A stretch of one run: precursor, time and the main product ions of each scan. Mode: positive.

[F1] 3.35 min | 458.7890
(80.056, 119), (89.059, 985), (133.085, 1000), (177.112, 357), (178.115, 123), (188.103, 213), (199.126, 278), (210.115, 276)
(221.136, 231), (457.227, 533)

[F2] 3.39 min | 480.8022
(89.059, 1000), (133.086, 729), (144.075, 140), (155.102, 209), (166.088, 186), (177.111, 458), (188.102, 337), (221.138, 191)
(327.199, 177), (479.249, 985)

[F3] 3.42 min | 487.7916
(89.059, 341), (103.037, 1000), (133.085, 456), (147.062, 253), (173.079, 149), (177.112, 178), (188.100, 163), (221.137, 171)
(415.250, 135), (486.239, 357)

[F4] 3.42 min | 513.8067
(89.059, 595), (133.084, 977), (134.086, 248), (144.077, 524), (166.092, 294), (177.107, 244), (210.117, 308), (298.169, 225)
(505.292, 1000), (505.796, 232)

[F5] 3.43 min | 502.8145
(89.059, 955), (124.081, 128), (133.085, 1000), (144.075, 165), (166.090, 276), (177.111, 512), (199.129, 122), (221.139, 410)
(265.164, 138), (501.261, 804)

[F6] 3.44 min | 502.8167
(89.060, 1000), (103.037, 146), (133.085, 829), (155.099, 133), (164.102, 113), (166.089, 153), (177.111, 219), (199.127, 189)
(221.137, 244), (501.263, 483)

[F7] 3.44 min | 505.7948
(87.045, 181), (89.059, 1000), (133.086, 896), (144.072, 217), (166.091, 228), (177.112, 391), (188.103, 198), (199.122, 181)
(210.115, 255), (221.140, 315)

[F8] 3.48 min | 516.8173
(89.058, 1000), (102.067, 317), (103.041, 379), (124.080, 512), (133.086, 860), (155.099, 469), (177.110, 950), (199.129, 531)
(221.139, 360), (243.148, 332)

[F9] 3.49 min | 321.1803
(136.076, 228), (150.090, 466), (168.101, 790), (178.085, 513), (196.098, 334), (275.172, 218), (293.185, 487), (303.168, 1000)
(304.171, 248), (321.176, 786)

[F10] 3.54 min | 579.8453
(89.059, 994), (133.084, 881), (177.111, 537), (210.117, 257), (276.158, 250), (568.856, 397), (571.333, 709), (571.838, 512)
(572.340, 238), (579.848, 1000)

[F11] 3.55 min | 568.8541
(89.059, 349), (133.085, 1000), (155.099, 144), (177.112, 515), (188.103, 150), (210.116, 154), (221.138, 193), (243.149, 135)
(567.302, 393), (568.858, 157)

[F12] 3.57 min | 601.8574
(89.058, 267), (133.087, 463), (177.111, 369), (188.104, 175), (221.137, 198), (590.869, 255), (591.369, 190), (593.348, 348)
(594.351, 179), (601.860, 1000)

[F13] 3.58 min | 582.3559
(87.043, 147), (89.059, 775), (102.067, 150), (131.067, 110), (133.084, 1000), (155.097, 168), (177.110, 376), (199.122, 180)
(221.138, 480), (243.152, 198)

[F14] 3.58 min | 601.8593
(89.061, 461), (133.084, 570), (144.078, 276), (177.110, 228), (221.133, 223), (591.373, 247), (593.342, 397), (593.847, 544)
(599.384, 315), (601.856, 1000)

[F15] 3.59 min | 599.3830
(89.058, 921), (133.084, 1000), (177.109, 475), (188.102, 274), (582.357, 278), (590.872, 945), (591.372, 400), (593.347, 674)
(593.849, 325), (599.382, 832)

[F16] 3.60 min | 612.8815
(87.043, 110), (89.059, 505), (102.067, 130), (133.084, 787), (134.091, 171), (177.112, 383), (221.139, 363), (243.153, 214)
(468.247, 181), (611.331, 1000)

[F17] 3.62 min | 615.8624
(89.060, 551), (133.085, 1000), (144.077, 172), (166.094, 304), (177.111, 503), (210.114, 491), (221.142, 236), (243.150, 178)
(612.878, 215), (613.347, 172)

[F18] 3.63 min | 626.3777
(89.059, 86), (133.085, 179), (177.111, 138), (246.921, 54), (477.000, 42), (541.005, 54), (622.026, 63), (623.032, 1000)
(623.865, 79), (624.035, 253)

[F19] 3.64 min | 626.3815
(89.059, 165), (133.085, 201), (177.111, 172), (199.123, 52), (221.137, 63), (243.154, 65), (541.008, 73), (559.018, 49)
(623.033, 1000), (624.035, 284)

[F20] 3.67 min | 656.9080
(89.059, 654), (133.086, 1000), (177.112, 564), (221.140, 305), (243.157, 269), (254.142, 201), (644.865, 164), (653.390, 352)
(655.356, 769), (656.901, 211)

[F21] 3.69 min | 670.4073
(89.060, 470), (133.085, 941), (155.100, 250), (177.107, 716), (199.124, 483), (221.138, 504), (659.884, 275), (667.890, 1000)
(668.404, 564), (668.892, 318)

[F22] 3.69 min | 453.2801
(89.059, 826), (102.066, 274), (124.084, 223), (133.085, 1000), (144.075, 343), (146.091, 334), (155.103, 329), (166.089, 389)
(177.110, 814), (188.102, 514)

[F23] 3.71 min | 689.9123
(89.060, 322), (133.086, 441), (177.113, 200), (221.137, 138), (317.703, 232), (678.928, 292), (681.393, 121), (687.434, 318)
(687.938, 202), (689.910, 1000)

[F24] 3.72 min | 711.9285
(89.059, 437), (133.087, 622), (177.112, 256), (295.698, 281), (700.923, 267), (701.435, 285), (703.418, 226), (709.447, 711)
(709.942, 559), (711.929, 1000)

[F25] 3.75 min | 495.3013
(89.057, 419), (133.085, 544), (155.109, 234), (166.091, 333), (221.137, 410), (232.128, 342), (396.326, 447), (414.336, 1000)
(415.334, 259), (495.301, 259)

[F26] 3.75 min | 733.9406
(89.059, 1000), (133.085, 401), (155.095, 198), (166.093, 253), (276.158, 204), (297.154, 216), (555.588, 198), (622.383, 235)
(673.085, 198), (731.467, 871)

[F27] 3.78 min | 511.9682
(80.054, 220), (89.059, 896), (102.067, 238), (133.085, 1000), (146.095, 251), (177.110, 435), (188.103, 220), (199.122, 338)
(210.116, 228), (215.128, 202)

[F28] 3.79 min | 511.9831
(89.059, 802), (102.066, 238), (133.085, 1000), (146.094, 192), (155.101, 246), (166.090, 252), (177.113, 405), (210.114, 333)
(221.139, 175), (232.135, 182)

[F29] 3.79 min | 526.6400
(89.058, 348), (133.084, 1000), (134.089, 179), (146.094, 223), (166.088, 493), (177.109, 419), (221.133, 189), (232.127, 287)
(243.155, 159), (323.846, 243)

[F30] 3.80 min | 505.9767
(80.054, 189), (87.042, 233), (89.059, 1000), (124.079, 299), (133.085, 908), (146.092, 378), (155.098, 205), (177.113, 906)
(199.126, 323), (221.138, 336)

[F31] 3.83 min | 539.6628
(89.060, 1000), (102.068, 181), (133.085, 880), (144.077, 344), (155.099, 228), (166.089, 367), (177.110, 411), (221.140, 192)
(232.125, 378), (276.152, 233)

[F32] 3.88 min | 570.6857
(89.059, 921), (131.067, 203), (133.086, 1000), (155.097, 284), (166.089, 252), (177.112, 429), (188.104, 404), (221.139, 302)
(243.149, 201), (430.262, 157)

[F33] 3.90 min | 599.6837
(89.059, 397), (124.080, 135), (133.085, 1000), (177.108, 183), (199.126, 296), (235.792, 140), (254.144, 342), (592.350, 163)
(592.690, 227), (599.685, 259)

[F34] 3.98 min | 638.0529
(89.059, 287), (102.068, 239), (133.085, 1000), (146.090, 182), (147.064, 220), (155.097, 424), (177.109, 446), (221.139, 500)
(265.168, 191), (635.369, 296)

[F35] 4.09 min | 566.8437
(89.058, 646), (133.086, 643), (155.097, 358), (175.096, 148), (177.111, 1000), (199.125, 203), (219.114, 148), (221.140, 424)
(283.184, 215), (416.758, 164)

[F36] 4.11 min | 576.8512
(89.060, 800), (102.068, 166), (117.090, 137), (124.079, 124), (133.086, 1000), (146.092, 188), (168.109, 124), (177.111, 659)
(199.124, 227), (221.136, 322)

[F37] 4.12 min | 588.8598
(89.059, 447), (102.068, 348), (131.068, 161), (133.084, 1000), (146.093, 225), (155.097, 389), (177.113, 479), (199.124, 298)
(276.157, 161), (327.157, 161)

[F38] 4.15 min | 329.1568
(99.080, 88), (177.109, 106), (185.027, 103), (196.141, 85), (231.091, 100), (267.057, 79), (283.150, 200), (289.126, 100)
(327.266, 85), (329.153, 1000)

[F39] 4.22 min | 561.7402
(87.042, 218), (89.060, 1000), (102.069, 283), (124.081, 281), (133.085, 887), (146.093, 494), (155.096, 161), (168.109, 153)
(177.113, 576), (199.125, 189)

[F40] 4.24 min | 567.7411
(80.054, 103), (89.059, 789), (102.067, 88), (117.092, 84), (124.080, 340), (133.085, 1000), (146.093, 309), (155.097, 167)
(177.112, 329), (503.302, 86)

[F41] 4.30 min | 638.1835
(89.058, 934), (117.089, 219), (133.085, 1000), (146.094, 259), (155.098, 243), (177.111, 528), (188.101, 184), (221.136, 317)
(232.131, 221), (287.178, 179)

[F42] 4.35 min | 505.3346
(89.058, 78), (124.082, 57), (133.082, 97), (166.091, 66), (177.104, 61), (273.135, 46), (277.095, 52), (358.683, 48)
(483.793, 46), (505.335, 1000)

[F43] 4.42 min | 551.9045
(80.054, 321), (87.043, 236), (89.058, 915), (102.066, 222), (124.080, 436), (133.085, 1000), (146.094, 439), (166.087, 198)
(177.109, 698), (243.145, 196)

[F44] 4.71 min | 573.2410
(172.015, 122), (250.104, 276), (278.139, 127), (290.132, 152), (292.149, 208), (438.206, 401), (439.209, 105), (464.181, 144)
(541.403, 115), (573.243, 1000)

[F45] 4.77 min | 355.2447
(84.081, 77), (137.099, 109), (151.145, 62), (214.996, 89), (243.136, 99), (249.230, 82), (262.950, 97), (322.034, 72)
(330.128, 87), (355.246, 1000)

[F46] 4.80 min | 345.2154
(146.059, 179), (147.055, 135), (157.095, 129), (201.115, 135), (216.066, 138), (284.201, 169), (285.197, 693), (343.129, 176)
(343.207, 991), (345.214, 1000)

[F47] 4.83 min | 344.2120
(112.036, 180), (114.908, 142), (133.976, 153), (194.981, 202), (223.164, 164), (232.238, 208), (284.201, 148), (303.993, 300)
(340.826, 142), (344.214, 1000)

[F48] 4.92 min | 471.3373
(171.136, 1000), (172.139, 114), (173.141, 81), (193.051, 52), (261.998, 50), (423.177, 65), (453.308, 202), (454.304, 70)
(469.211, 68), (471.341, 55)

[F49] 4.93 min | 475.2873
(154.089, 57), (191.013, 54), (336.653, 54), (378.124, 59), (399.220, 78), (405.156, 95), (412.123, 92), (430.133, 105)
(473.262, 54), (475.285, 1000)

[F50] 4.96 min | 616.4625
(233.172, 381), (243.940, 646), (245.937, 1000), (247.931, 698), (274.930, 418), (289.941, 407), (321.150, 377), (413.972, 563)
(540.005, 593), (616.467, 870)

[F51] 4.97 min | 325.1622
(123.119, 240), (174.992, 119), (181.079, 69), (183.138, 91), (198.170, 67), (205.114, 69), (218.108, 87), (265.136, 151)
(323.185, 192), (325.164, 1000)

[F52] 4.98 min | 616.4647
(245.933, 530), (246.922, 519), (247.930, 704), (254.928, 359), (289.942, 645), (290.929, 446), (308.937, 530), (311.948, 390)
(393.970, 376), (616.470, 1000)

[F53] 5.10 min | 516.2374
(238.102, 193), (292.145, 174), (320.145, 326), (338.152, 432), (339.155, 205), (380.200, 1000), (406.186, 341), (415.189, 151)
(513.225, 208), (516.230, 454)

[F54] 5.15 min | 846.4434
(119.086, 644), (120.088, 93), (135.080, 361), (281.136, 160), (415.211, 1000), (416.215, 327), (432.244, 218), (433.239, 70)
(437.193, 521), (438.198, 98)

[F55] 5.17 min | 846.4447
(119.084, 733), (120.088, 115), (135.079, 365), (281.137, 155), (415.210, 1000), (416.218, 301), (432.239, 240), (433.238, 103)
(437.193, 592), (438.191, 94)

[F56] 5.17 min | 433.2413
(119.085, 1000), (120.088, 120), (129.054, 61), (135.080, 509), (281.137, 143), (405.162, 102), (415.211, 542), (416.214, 93)
(423.173, 161), (428.179, 84)

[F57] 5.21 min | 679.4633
(285.227, 76), (323.856, 71), (335.162, 118), (343.132, 210), (347.158, 83), (351.875, 69), (369.163, 78), (635.465, 71)
(677.288, 167), (679.467, 1000)

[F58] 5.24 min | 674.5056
(117.092, 383), (149.025, 197), (233.178, 339), (343.119, 224), (358.142, 240), (360.141, 224), (465.342, 284), (657.491, 333)
(658.497, 224), (674.511, 1000)

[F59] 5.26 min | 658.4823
(117.090, 1000), (118.094, 112), (175.130, 689), (233.176, 282), (234.177, 120), (291.218, 103), (343.141, 98), (349.259, 118)
(656.339, 114), (658.478, 101)

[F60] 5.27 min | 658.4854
(117.091, 1000), (118.090, 146), (159.135, 122), (175.132, 624), (199.054, 111), (233.173, 263), (291.215, 172), (357.141, 89)
(483.369, 108), (656.322, 132)

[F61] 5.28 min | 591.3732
(179.119, 99), (224.094, 71), (321.220, 104), (334.199, 97), (337.736, 99), (415.222, 71), (509.167, 79), (538.537, 86)
(588.346, 122), (591.370, 1000)

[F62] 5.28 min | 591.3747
(115.072, 78), (261.166, 68), (275.200, 115), (304.703, 57), (327.134, 68), (349.197, 57), (382.195, 66), (545.363, 203)
(576.750, 68), (591.370, 1000)

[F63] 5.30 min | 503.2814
(94.076, 95), (147.117, 109), (177.112, 92), (216.189, 95), (357.157, 87), (376.252, 84), (457.278, 115), (464.160, 89)
(501.346, 123), (503.282, 1000)

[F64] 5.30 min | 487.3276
(129.081, 113), (177.111, 132), (201.036, 119), (406.182, 109), (413.245, 113), (419.175, 154), (426.139, 177), (437.190, 257)
(444.152, 164), (487.321, 1000)

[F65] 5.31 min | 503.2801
(147.112, 59), (307.187, 56), (347.055, 47), (357.158, 49), (358.148, 60), (367.215, 50), (399.236, 56), (408.733, 50)
(457.279, 119), (503.282, 1000)

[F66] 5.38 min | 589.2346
(116.058, 110), (165.065, 226), (185.076, 136), (323.135, 136), (329.154, 130), (453.246, 156), (459.172, 229), (534.284, 126)
(586.040, 252), (589.235, 1000)

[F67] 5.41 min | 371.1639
(95.086, 81), (119.087, 103), (135.046, 91), (175.144, 85), (245.836, 85), (313.961, 122), (346.210, 116), (360.766, 88)
(365.223, 85), (371.165, 1000)

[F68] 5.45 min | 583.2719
(133.102, 135), (145.102, 253), (159.119, 155), (201.168, 135), (262.199, 122), (521.253, 125), (522.281, 168), (523.255, 188)
(581.291, 1000), (583.276, 974)

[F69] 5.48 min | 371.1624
(121.066, 67), (133.083, 52), (164.950, 67), (171.012, 83), (254.151, 88), (301.737, 57), (327.203, 86), (347.213, 80)
(349.014, 65), (371.162, 1000)

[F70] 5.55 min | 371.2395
(314.356, 14), (328.203, 14), (329.208, 14), (346.215, 14), (347.211, 14), (349.006, 14), (358.006, 17), (369.180, 21)
(369.258, 15), (371.240, 1000)

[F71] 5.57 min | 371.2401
(133.030, 11), (147.108, 10), (205.098, 9), (217.102, 10), (264.879, 10), (347.212, 10), (352.215, 14), (358.012, 10)
(369.328, 9), (371.240, 1000)

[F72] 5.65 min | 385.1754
(111.081, 109), (185.022, 57), (198.062, 84), (208.177, 60), (303.266, 60), (319.775, 139), (359.234, 87), (361.229, 76)
(367.265, 65), (385.180, 1000)

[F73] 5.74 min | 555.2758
(113.929, 105), (139.111, 127), (273.841, 124), (417.292, 121), (495.248, 121), (497.262, 143), (500.224, 108), (512.346, 108)
(553.249, 185), (555.276, 1000)

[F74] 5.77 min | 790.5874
(155.067, 323), (427.798, 333), (435.163, 354), (437.249, 323), (506.185, 312), (693.468, 406), (724.370, 354), (752.033, 354)
(763.407, 354), (790.586, 1000)

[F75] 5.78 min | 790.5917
(117.090, 265), (123.121, 235), (175.133, 274), (210.911, 211), (247.152, 225), (371.160, 230), (454.255, 270), (454.297, 265)
(693.488, 250), (790.599, 1000)

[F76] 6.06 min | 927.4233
(133.092, 257), (167.079, 188), (171.107, 188), (183.113, 208), (365.252, 196), (867.401, 273), (923.592, 216), (924.070, 216)
(925.444, 371), (927.428, 1000)

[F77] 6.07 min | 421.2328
(89.058, 73), (117.067, 95), (146.983, 195), (222.054, 78), (321.139, 112), (331.218, 152), (372.861, 78), (402.325, 73)
(419.179, 218), (421.235, 1000)

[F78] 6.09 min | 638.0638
(89.058, 1000), (121.065, 431), (133.087, 677), (165.089, 378), (166.088, 347), (177.110, 910), (232.130, 410), (291.227, 372)
(636.068, 337), (638.060, 615)

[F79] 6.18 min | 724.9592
(89.060, 221), (131.069, 106), (133.085, 335), (177.111, 157), (247.205, 138), (291.233, 133), (716.444, 106), (722.481, 321)
(722.981, 167), (724.958, 1000)

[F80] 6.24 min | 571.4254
(89.059, 105), (121.063, 43), (133.085, 123), (177.115, 57), (227.200, 1000), (228.204, 191), (553.398, 162), (554.401, 59)
(571.418, 83)

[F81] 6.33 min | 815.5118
(115.075, 49), (133.085, 70), (184.074, 56), (291.233, 44), (811.402, 102), (811.527, 45), (811.572, 44), (812.409, 44)
(812.556, 49), (815.514, 1000)

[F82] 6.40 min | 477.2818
(99.080, 26), (251.049, 104), (284.153, 30), (307.105, 78), (311.211, 31), (363.173, 114), (391.175, 32), (419.277, 56)
(475.294, 37), (477.281, 1000)

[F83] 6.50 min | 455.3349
(97.100, 52), (115.037, 94), (155.099, 49), (241.018, 44), (269.190, 49), (316.120, 44), (375.322, 49), (397.031, 50)
(453.807, 100), (455.332, 1000)

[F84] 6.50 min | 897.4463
(133.084, 79), (313.222, 96), (537.325, 79), (597.352, 105), (657.360, 113), (717.377, 86), (837.417, 128), (838.429, 93)
(895.468, 277), (897.453, 1000)

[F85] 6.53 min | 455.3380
(114.054, 47), (115.036, 70), (159.108, 58), (171.125, 51), (227.184, 56), (233.183, 59), (293.194, 58), (315.255, 47)
(434.268, 68), (455.333, 1000)

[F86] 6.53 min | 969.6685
(183.118, 49), (225.162, 47), (271.241, 50), (330.194, 47), (553.348, 54), (609.350, 47), (899.217, 53), (967.453, 138)
(967.562, 60), (969.668, 1000)

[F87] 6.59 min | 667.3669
(321.241, 115), (322.234, 98), (487.308, 117), (547.329, 153), (607.349, 146), (663.459, 106), (664.452, 93), (665.388, 144)
(665.480, 93), (667.369, 1000)

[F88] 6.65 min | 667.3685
(105.069, 207), (177.111, 181), (487.293, 129), (547.329, 345), (607.336, 302), (608.348, 138), (664.465, 316), (665.401, 293)
(665.475, 201), (667.364, 1000)

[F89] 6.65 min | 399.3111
(97.063, 99), (109.100, 57), (115.959, 67), (137.052, 40), (149.142, 73), (174.101, 63), (279.233, 52), (377.006, 40)
(397.335, 36), (399.309, 1000)

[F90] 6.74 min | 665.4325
(89.058, 101), (187.150, 66), (215.177, 66), (285.257, 76), (487.298, 83), (547.332, 123), (607.355, 130), (608.352, 88)
(663.465, 1000), (665.435, 255)

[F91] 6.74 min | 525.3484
(81.034, 44), (117.091, 105), (133.082, 46), (186.131, 58), (257.817, 43), (327.196, 78), (334.739, 60), (509.410, 46)
(522.361, 52), (525.349, 1000)

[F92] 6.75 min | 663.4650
(89.061, 88), (133.086, 159), (144.073, 131), (221.139, 103), (229.197, 84), (487.312, 113), (547.329, 111), (607.350, 247)
(660.345, 106), (663.464, 1000)

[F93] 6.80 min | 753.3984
(255.230, 88), (311.271, 88), (513.320, 161), (633.364, 116), (693.381, 99), (749.473, 317), (750.477, 173), (751.425, 280)
(751.525, 105), (753.406, 1000)

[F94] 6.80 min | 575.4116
(133.088, 180), (279.233, 59), (295.120, 58), (377.208, 64), (432.228, 66), (440.318, 67), (459.311, 61), (499.323, 106)
(572.046, 61), (575.417, 1000)

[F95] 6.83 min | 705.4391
(87.041, 102), (95.088, 129), (124.080, 75), (144.066, 83), (242.294, 77), (277.219, 83), (647.459, 89), (702.427, 100)
(703.464, 79), (705.445, 1000)

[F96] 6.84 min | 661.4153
(119.087, 64), (147.111, 42), (256.237, 45), (383.237, 42), (451.220, 83), (523.360, 54), (525.337, 51), (603.410, 55)
(659.398, 50), (661.417, 1000)

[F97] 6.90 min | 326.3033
(95.084, 203), (98.062, 107), (150.134, 62), (153.127, 67), (202.163, 62), (207.212, 74), (278.281, 69), (309.277, 117)
(324.195, 67), (326.302, 1000)

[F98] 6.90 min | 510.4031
(142.936, 98), (254.137, 51), (255.231, 1000), (256.244, 76), (257.234, 47), (369.352, 47), (493.376, 178), (507.295, 94)
(508.267, 52), (510.400, 112)

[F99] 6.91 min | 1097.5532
(133.085, 160), (155.089, 156), (338.097, 160), (857.475, 236), (858.484, 208), (977.515, 191), (1094.609, 253), (1095.566, 372)
(1095.639, 215), (1097.558, 1000)

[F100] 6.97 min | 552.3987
(86.109, 554), (89.057, 831), (215.140, 1000), (233.135, 539), (308.710, 539), (373.269, 600), (377.237, 615), (512.290, 846)
(534.415, 539), (549.334, 831)

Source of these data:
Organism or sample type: Homo sapiens
Acquired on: maXis impact HD
Study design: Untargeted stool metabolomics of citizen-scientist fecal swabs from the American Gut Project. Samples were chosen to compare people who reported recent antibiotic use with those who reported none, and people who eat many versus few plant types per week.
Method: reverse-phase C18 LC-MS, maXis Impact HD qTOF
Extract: 90% ethanol-water
Material: stool (fecal swab)
Project: American Gut Phase 1 - Metabolomics
MassIVE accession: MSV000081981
